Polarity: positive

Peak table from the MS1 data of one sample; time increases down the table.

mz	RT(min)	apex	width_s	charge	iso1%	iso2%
189.028	0.93	3.4e1	4	-	-	-
184.073	0.93	2.7e1	4	-	-	-
850.733	0.93	2.6e1	2	-	-	-
514.110	0.94	7.4e1	4	-	-	-
738.134	0.94	7.2e1	3	1	69	-
264.015	0.94	5.9e1	8	-	-	-
475.164	0.94	5.0e1	3	-	-	-
1750.996	0.94	4.4e1	3	-	-	-
265.008	0.95	7.6e1	14	-	-	-
673.154	0.95	7.2e1	4	-	-	-
133.057	0.95	5.9e1	6	-	-	-
383.820	0.95	3.4e1	4	-	-	-
1543.318	0.96	7.4e1	3	-	-	-
805.154	0.96	6.0e1	5	-	-	-
185.002	0.96	5.9e1	3	-	-	-
776.082	0.96	3.7e1	3	-	-	-
314.971	0.96	3.6e1	4	-	-	-
1581.288	0.96	3.3e1	4	-	-	-
837.097	0.96	3.7e1	5	-	-	-
509.018	0.96	2.8e1	7	-	-	-
304.147	0.96	2.7e1	8	-	-	-
1582.209	0.96	2.3e1	5	-	-	-
843.121	0.98	5.7e1	8	-	-	-
244.982	0.98	5.2e1	3	-	-	-
1239.170	0.98	4.8e1	6	-	-	-
625.046	0.98	3.8e1	2	-	-	-
518.979	0.98	3.7e1	5	-	-	-
169.006	0.98	3.6e1	4	-	-	-
184.069	0.98	2.6e1	7	-	-	-
243.992	0.99	3.3e1	4	-	-	-
462.181	0.99	1.5e1	3	-	-	-
210.934	1.00	2.6e1	3	-	-	-
258.100	1.00	2.3e1	6	-	-	-
105.103	1.00	1.5e1	5	-	-	-
554.946	1.01	2.6e1	3	-	-	-
511.109	1.01	1.8e1	2	-	-	-
222.936	1.01	1.7e1	4	-	-	-
501.016	1.01	5.3e1	7	-	-	-
133.052	1.01	3.2e1	9	-	-	-
652.916	1.01	2.1e1	5	-	-	-
